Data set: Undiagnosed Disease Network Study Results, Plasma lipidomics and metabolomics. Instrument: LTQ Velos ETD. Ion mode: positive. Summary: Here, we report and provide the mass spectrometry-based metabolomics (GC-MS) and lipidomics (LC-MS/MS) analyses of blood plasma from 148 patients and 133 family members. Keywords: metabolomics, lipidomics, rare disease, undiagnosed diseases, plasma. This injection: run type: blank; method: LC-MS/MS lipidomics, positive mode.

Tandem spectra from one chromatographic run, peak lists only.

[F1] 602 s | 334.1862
MZ        Intensity
-------------------
101.0661  25
109.1119  11
111.1011  11
113.1539  20
115.1141  22
123.1659  12
149.1080  13
157.1357  13
167.0229  17
169.1133  21
171.1519  25
215.1371  10
256.9457  10
274.2300  11
298.2755  11
299.1469  21
316.2576  50
317.1638  100

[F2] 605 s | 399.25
MZ        Intensity
-------------------
199.0703  15
299.1532  100
381.3004  9

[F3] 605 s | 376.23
MZ        Intensity
-------------------
99.0355   35
111.1301  6
113.0534  8
115.1180  7
123.1146  7
157.1270  48
169.1894  6
171.1352  4
246.1143  5
299.1090  8
313.2697  5
316.2891  8
331.1648  4
340.2881  4
341.1679  28
357.3438  4
358.2570  24
359.1644  100

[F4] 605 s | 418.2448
MZ        Intensity
-------------------
97.0643   4
109.1009  5
123.0799  6
177.7956  3
341.2891  3
360.8390  100

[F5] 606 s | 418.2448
MZ        Intensity
-------------------
99.0767   4
123.1181  7
275.2586  10
289.2407  4
293.2553  4
319.2372  4
331.3701  8
343.1575  4
345.2320  4
359.1609  16
361.1822  9
363.1854  15
373.3937  11
383.3719  7
384.2453  4
391.4076  4
401.3078  100
402.2276  34

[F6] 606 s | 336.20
MZ        Intensity
-------------------
97.0649   57
115.0752  65
162.1275  64
164.1071  55
194.8569  30
198.9699  43
204.1375  52
222.1491  59
235.2839  29
318.1703  59
318.2061  100

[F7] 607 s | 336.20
MZ        Intensity
-------------------
99.0443   10
101.0280  12
111.0977  8
113.1433  9
123.1599  10
141.1328  8
164.1658  10
204.1345  8
218.1790  8
222.1731  15
273.1163  8
276.2941  19
278.1667  10
294.1565  13
300.1779  18
301.2817  13
318.2676  100
319.1791  66

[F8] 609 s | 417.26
MZ        Intensity
-------------------
123.1174  9
287.2203  5
291.3252  7
297.3123  14
329.2258  16
355.1700  6
357.2844  12
359.0424  10
361.2100  11
371.3199  6
372.3096  6
375.2796  9
381.3319  14
382.2483  8
389.1858  9
399.3044  100
400.2915  56
409.2830  6

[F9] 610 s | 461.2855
MZ        Intensity
-------------------
141.1868  8
255.0478  11
289.2281  14
303.2186  15
321.1942  7
329.2814  8
345.1746  7
373.2919  10
387.2508  14
401.2967  23
403.2318  16
405.3275  16
418.9591  7
425.3352  16
426.2758  11
442.4265  8
443.3180  100
444.2781  54

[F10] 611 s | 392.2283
MZ        Intensity
-------------------
97.1165   16
99.0694   18
101.0915  13
109.1449  13
111.1530  13
113.0096  29
115.1467  15
123.1036  15
149.0659  24
157.1440  24
279.2357  17
280.2294  21
329.2440  14
341.1867  13
356.2911  13
357.2326  28
374.1967  88
375.1465  100

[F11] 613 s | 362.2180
MZ        Intensity
-------------------
97.1146   17
99.0765   19
101.0754  5
111.0959  6
113.1113  12
115.0688  10
121.1167  6
139.0576  5
157.1034  14
215.2375  6
232.1940  11
275.2076  5
302.2543  5
305.1381  5
317.2149  6
327.2132  14
343.6934  10
345.2095  100

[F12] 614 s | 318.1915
MZ        Intensity
-------------------
95.0861   7
97.1045   14
99.0608   25
101.0472  7
111.0967  4
113.0542  8
115.1547  5
125.0701  7
127.0909  4
141.1224  5
143.1328  4
155.1477  4
157.1037  36
164.9864  4
169.1758  10
243.0119  6
283.1440  9
301.1710  100

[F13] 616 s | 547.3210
MZ        Intensity
-------------------
361.3700  7
415.1778  7
417.1601  34
459.2263  14
470.3314  7
484.3495  6
485.4145  8
487.2308  18
489.3103  26
501.4399  8
503.2933  9
511.4302  15
512.4225  12
528.7326  15
529.4710  100
530.3559  47
538.1220  9
538.9311  9

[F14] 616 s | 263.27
MZ        Intensity
-------------------
104.9921  3
123.0807  4
132.1384  100
137.0962  3
203.1073  3
217.1225  3
217.1587  4
245.1177  4
245.1534  8
245.2267  4

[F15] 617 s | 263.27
MZ        Intensity
-------------------
113.0751  3
135.1679  3
146.1738  12
149.1945  4
151.0135  5
167.1675  6
187.1293  3
203.0777  8
205.1372  9
217.2369  8
219.1929  4
221.1102  7
227.1483  7
235.2534  6
245.1798  100
246.2381  7

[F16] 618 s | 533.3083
MZ        Intensity
-------------------
255.1798  8
343.2825  12
385.1365  8
403.2356  26
445.2873  20
457.3623  10
459.3470  12
473.2809  36
475.2056  23
487.4272  9
489.3282  9
498.4164  13
514.7200  25
515.4028  100
516.2808  44
524.7324  64
525.4511  9
527.5885  12

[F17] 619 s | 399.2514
MZ        Intensity
-------------------
199.0574  15
299.1373  100
353.3035  4
381.2463  10

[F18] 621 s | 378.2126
MZ        Intensity
-------------------
99.0427   73
101.0750  21
111.1320  24
113.0990  56
115.0601  50
123.1309  29
131.1682  12
141.1878  38
151.1793  13
157.2017  30
195.2093  22
231.2515  16
248.2242  50
318.3418  18
332.1969  16
343.2276  27
360.3061  100
361.2953  98

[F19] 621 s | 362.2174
MZ        Intensity
-------------------
97.0537   23
99.1213   25
101.1212  16
111.1068  6
113.0829  14
115.0668  7
139.1281  6
157.0399  11
181.1914  8
215.1287  6
243.2272  7
295.1264  6
299.2812  4
302.0919  11
326.3047  5
327.2305  8
344.3386  30
345.1458  100

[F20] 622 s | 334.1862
MZ        Intensity
-------------------
97.0430   14
99.1185   11
101.1251  19
109.0407  13
111.0995  7
113.0806  15
115.0673  13
149.1308  8
157.0258  11
167.1067  10
169.1380  15
171.0366  17
215.1479  9
274.2066  11
299.1965  9
316.2037  45
317.1151  54
334.1823  100

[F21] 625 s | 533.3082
MZ        Intensity
-------------------
343.2809  10
403.2132  23
433.2790  9
445.3203  17
457.4168  10
459.3036  8
473.2958  32
474.3041  11
475.2813  24
487.4775  9
489.3830  13
497.5150  14
498.4184  12
514.7331  18
515.4335  100
516.3206  36
524.8282  43
525.5394  13

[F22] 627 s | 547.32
MZ        Intensity
-------------------
393.3651  7
417.1693  30
433.3388  7
447.4008  8
459.3730  16
471.3610  10
473.3714  11
485.2770  17
487.3542  22
489.3737  23
501.5148  9
503.4522  12
511.3584  15
512.3527  14
528.6110  21
529.4985  100
530.3857  81
538.3889  9

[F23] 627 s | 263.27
MZ        Intensity
-------------------
109.1012  3
123.0804  5
132.1384  100
203.1068  3
217.1588  4
245.1174  4
245.1538  7
245.2265  4

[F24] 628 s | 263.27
MZ        Intensity
-------------------
132.1298  100
205.1770  3
245.1709  27

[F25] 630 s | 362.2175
MZ        Intensity
-------------------
97.0446   12
99.0329   21
101.0886  10
111.0832  12
113.0199  12
115.0657  10
123.0639  6
141.0559  4
157.0939  11
181.1683  5
232.1644  6
299.3179  6
302.1855  6
316.2887  5
317.2413  5
327.0133  17
344.1548  33
345.1604  100

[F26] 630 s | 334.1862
MZ        Intensity
-------------------
97.0354   32
99.1291   19
109.0712  21
111.0902  17
113.0881  38
115.1348  37
123.0678  24
149.1570  23
157.1107  38
171.1863  28
215.1280  19
267.2345  11
271.1415  11
274.2900  20
289.2484  13
299.2218  17
316.2383  100
317.1502  91

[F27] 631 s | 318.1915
MZ        Intensity
-------------------
95.0969   6
97.0717   14
99.0642   20
101.1307  7
109.0689  7
113.0319  8
115.0947  7
125.1467  5
127.0380  6
141.1629  6
155.1786  5
157.0513  33
169.0445  10
183.1683  4
243.2087  5
273.2823  4
283.2159  8
301.0472  100

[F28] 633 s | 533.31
MZ        Intensity
-------------------
343.1397  9
375.1490  8
403.2248  28
419.2066  9
445.2095  17
457.2242  11
459.3213  12
471.4506  10
473.3615  31
475.1697  30
487.2014  12
489.1900  9
497.2362  24
498.2725  15
514.7831  26
515.3876  100
516.3696  37
524.7427  43

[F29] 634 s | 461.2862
MZ        Intensity
-------------------
123.0277  7
141.1229  11
255.1234  14
269.1261  7
289.1649  10
303.1995  13
329.0696  13
373.3322  13
387.2256  8
401.3054  21
403.2786  15
405.2491  11
415.2926  10
417.3995  10
425.2852  10
426.2450  14
443.2882  100
444.2693  50

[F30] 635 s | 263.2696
MZ        Intensity
-------------------
109.1014  3
121.1014  3
123.0804  5
132.1385  100
137.0962  5
203.1069  4
217.1592  4
245.1533  6
245.1902  3
245.2270  3

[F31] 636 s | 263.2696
MZ        Intensity
-------------------
132.1025  100
203.1038  3
245.1725  27

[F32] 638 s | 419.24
MZ        Intensity
-------------------
149.0514  5
177.1896  4
249.1437  4
275.2394  11
289.2220  7
303.2022  9
319.2672  4
331.3073  13
342.2751  5
359.2425  19
361.2877  17
363.1107  15
373.3492  11
383.3541  12
384.3408  9
391.3517  4
401.3532  100
402.2462  24

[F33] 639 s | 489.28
MZ        Intensity
-------------------
255.0436  8
269.1416  6
283.1318  10
357.2524  11
359.2099  14
373.2874  6
375.2738  6
389.2827  11
401.3203  22
415.1842  7
429.1888  19
431.2323  14
445.2388  13
453.3914  12
454.2730  12
471.3851  100
472.2620  54
480.7783  55

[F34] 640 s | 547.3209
MZ        Intensity
-------------------
289.1961  6
343.1931  7
374.1632  6
417.2574  26
433.2874  8
445.3299  7
459.3180  14
471.3112  9
485.3581  8
487.3517  28
489.2762  11
503.2819  16
511.6082  15
512.3209  13
528.5105  11
529.3887  100
530.3381  63
538.2628  13

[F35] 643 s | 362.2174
MZ        Intensity
-------------------
99.0739   15
101.1254  9
113.0444  15
115.1285  4
123.0983  12
141.1471  5
153.1730  4
157.1410  17
167.1859  7
215.1497  5
259.8267  4
287.0494  4
302.2287  10
303.1698  4
326.3741  5
327.2552  11
344.1573  33
345.1741  100

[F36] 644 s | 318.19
MZ        Intensity
-------------------
95.0905   4
97.0502   12
99.0116   22
109.0807  6
113.0520  9
115.0574  7
123.0314  4
125.1623  5
127.0772  4
157.0533  30
165.0596  5
169.0258  9
182.9659  6
203.0851  4
243.1807  10
283.1551  7
300.2555  16
301.1523  100

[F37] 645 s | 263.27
MZ        Intensity
-------------------
104.9922  3
123.0805  3
132.1384  100
245.1181  3
245.1540  7

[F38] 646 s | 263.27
MZ        Intensity
-------------------
132.1658  100
205.2336  3
227.2175  3
245.1700  25

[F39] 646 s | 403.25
MZ        Intensity
-------------------
109.1013  3
183.0636  3
255.1214  5
283.2634  100
284.2667  26
311.2957  3
312.2995  4
313.3024  4
329.1555  3
384.2257  3
385.2359  3

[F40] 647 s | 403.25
MZ        Intensity
-------------------
123.1334  9
227.0054  7
283.2411  100
284.2585  40
311.2480  6
313.1086  13
326.2577  6
329.0957  76
341.2740  7
343.1964  14
345.3180  8
357.3167  9
361.3390  8
367.3125  13
368.2570  7
384.3384  9
385.2612  85
386.2666  33

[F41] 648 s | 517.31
MZ        Intensity
-------------------
195.1479  8
255.1955  15
311.2038  12
325.2739  10
327.2601  8
329.1923  10
385.1684  11
387.2123  35
429.2707  17
441.2993  12
443.2097  18
455.3757  8
457.1945  27
459.3390  27
481.4022  14
482.2997  8
499.3774  100
500.3582  41

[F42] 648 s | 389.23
MZ        Intensity
-------------------
132.1631  16
149.1924  9
191.2212  5
219.1524  6
269.2202  5
279.1337  15
325.3087  6
329.2576  14
331.3071  10
343.3115  11
344.1040  6
345.2197  8
347.3579  7
353.3940  18
361.2681  5
370.3926  7
371.2880  100
372.2676  87

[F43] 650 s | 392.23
MZ        Intensity
-------------------
101.1089  10
111.1417  11
113.1530  23
123.1233  20
149.0113  38
150.0555  18
157.1398  19
167.1466  12
262.2412  15
279.2393  22
280.2397  36
332.4118  17
334.2729  13
356.2893  16
357.1786  29
373.6616  16
374.3563  89
375.2359  100

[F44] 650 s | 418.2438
MZ        Intensity
-------------------
115.0869  4
123.0803  11
123.1182  5
148.8902  5
149.0238  6
174.2267  5
210.7917  6
220.1860  5
331.2975  5
360.8396  100

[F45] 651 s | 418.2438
MZ        Intensity
-------------------
123.1495  7
127.1325  7
151.1595  6
195.2289  6
275.2020  9
319.2538  5
331.1578  11
345.2484  12
359.2347  17
361.2345  10
363.2475  14
373.3896  14
375.4044  8
377.2283  8
383.3310  13
384.3382  6
401.3293  100
402.3476  27

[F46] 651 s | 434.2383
MZ        Intensity
-------------------
99.0500   15
109.1500  6
113.0819  12
115.1241  9
123.1002  12
141.0809  6
157.1403  10
261.2312  6
304.1838  11
322.9486  8
371.2760  7
374.3004  12
383.3274  7
398.4497  8
399.2397  25
415.4744  10
416.4257  43
417.2638  100

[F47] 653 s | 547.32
MZ        Intensity
-------------------
289.1935  7
309.2074  8
361.2809  6
417.2685  22
445.1049  6
459.2842  15
471.4220  6
473.3780  9
485.5041  10
487.3982  18
489.3680  13
501.4922  12
503.4304  10
512.4727  14
528.5833  17
529.4782  100
530.4019  49
538.2870  7

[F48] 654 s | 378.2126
MZ        Intensity
-------------------
99.0617   56
101.0905  32
109.1285  8
111.1498  23
112.9978  40
115.1475  38
123.0383  22
139.0842  10
141.1312  18
153.1110  9
157.2016  34
181.1288  9
223.1109  8
248.2003  27
318.3084  18
343.3149  22
360.2804  84
361.2461  100

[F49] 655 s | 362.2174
MZ        Intensity
-------------------
97.1077   13
99.0383   21
101.0600  12
113.0804  17
115.0796  14
123.1512  12
141.1110  9
153.1560  6
157.1255  13
232.1455  10
243.2988  5
271.2294  6
302.2812  7
303.1461  7
318.2005  4
327.2000  13
344.3563  41
345.2072  100

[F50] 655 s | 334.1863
MZ        Intensity
-------------------
97.1064   17
99.0876   13
101.1250  15
109.1287  10
111.1302  8
113.1153  8
114.9876  17
123.0731  8
157.1504  16
169.0774  15
171.1372  22
204.1265  9
215.2488  15
274.2004  10
298.1801  10
299.2662  10
316.2020  65
317.1315  100

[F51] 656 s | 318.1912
MZ        Intensity
-------------------
97.1170   12
99.0857   19
101.0627  9
111.0782  5
115.1016  7
123.0973  4
125.1375  6
127.0264  5
141.1049  5
153.1190  4
155.1297  3
157.0934  35
169.0503  8
183.1172  4
243.1388  5
283.1478  11
300.1572  9
301.1324  100

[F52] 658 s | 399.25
MZ        Intensity
-------------------
199.0733  16
299.1688  100
353.3207  3
381.3075  8

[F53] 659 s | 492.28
MZ        Intensity
-------------------
111.1377  20
112.9938  20
115.1272  14
123.1291  20
125.1171  12
141.1501  15
157.1251  23
362.3239  45
404.3316  13
415.2671  11
432.2803  48
433.3857  11
447.3297  19
457.4074  33
473.5544  35
474.3760  100
475.2433  82
483.8711  29

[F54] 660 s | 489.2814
MZ        Intensity
-------------------
123.0019  6
211.0889  5
282.9730  6
317.1288  6
359.2454  13
401.2515  7
412.2823  5
413.3185  5
415.0393  9
429.2811  20
431.2697  17
443.2446  6
445.3010  6
453.1846  16
454.2484  14
471.2729  100
472.3291  62
480.8609  72

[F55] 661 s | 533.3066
MZ        Intensity
-------------------
329.2419  9
343.1662  7
345.0687  7
403.2549  22
433.2677  12
445.3159  14
456.3009  7
459.2239  8
473.3463  23
475.3246  23
487.4261  10
489.1920  10
497.4618  15
498.3676  11
515.2852  100
516.3257  39
521.8755  10
524.8449  51

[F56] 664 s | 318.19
MZ        Intensity
-------------------
95.0842   4
97.0555   12
99.0415   21
101.1365  7
109.0342  8
113.0577  6
115.0229  7
125.1251  7
127.0995  5
141.1187  4
155.0692  4
157.0112  35
165.1529  4
169.0993  11
243.2379  7
283.0909  11
300.2407  13
301.1162  100

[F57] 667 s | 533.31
MZ        Intensity
-------------------
403.1922  16
419.3435  8
445.4327  14
457.2777  7
459.2452  8
471.4776  7
473.3601  30
475.1610  25
487.4610  12
488.6723  7
489.3562  10
497.3969  13
498.3298  9
514.6962  10
515.4327  100
516.3913  33
524.8030  58
525.4298  10

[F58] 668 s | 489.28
MZ        Intensity
-------------------
123.1156  8
329.1156  10
357.1007  8
359.1521  14
377.0318  9
389.2893  8
401.0362  9
413.3621  8
429.2506  22
431.2167  18
433.3006  8
445.3058  8
453.2719  14
454.2323  14
471.3054  100
472.2664  49
480.7852  75
481.4185  10

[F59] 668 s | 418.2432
MZ        Intensity
-------------------
177.1835  9
195.1721  19
275.2444  8
319.1450  7
331.2220  9
342.3536  7
345.3123  7
357.1882  6
359.2144  20
361.2376  9
363.2863  18
373.3646  16
375.2885  11
383.2704  15
384.3508  9
391.3293  6
401.2907  100
402.2527  38

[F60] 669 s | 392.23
MZ        Intensity
-------------------
99.1284   17
113.1460  49
114.1361  10
115.1457  10
149.0309  67
150.0302  43
153.1280  11
157.1101  23
167.0756  14
262.1948  21
279.1096  31
280.1595  48
332.2916  11
341.1304  10
357.2818  23
374.2248  74
375.2845  100
384.3643  11
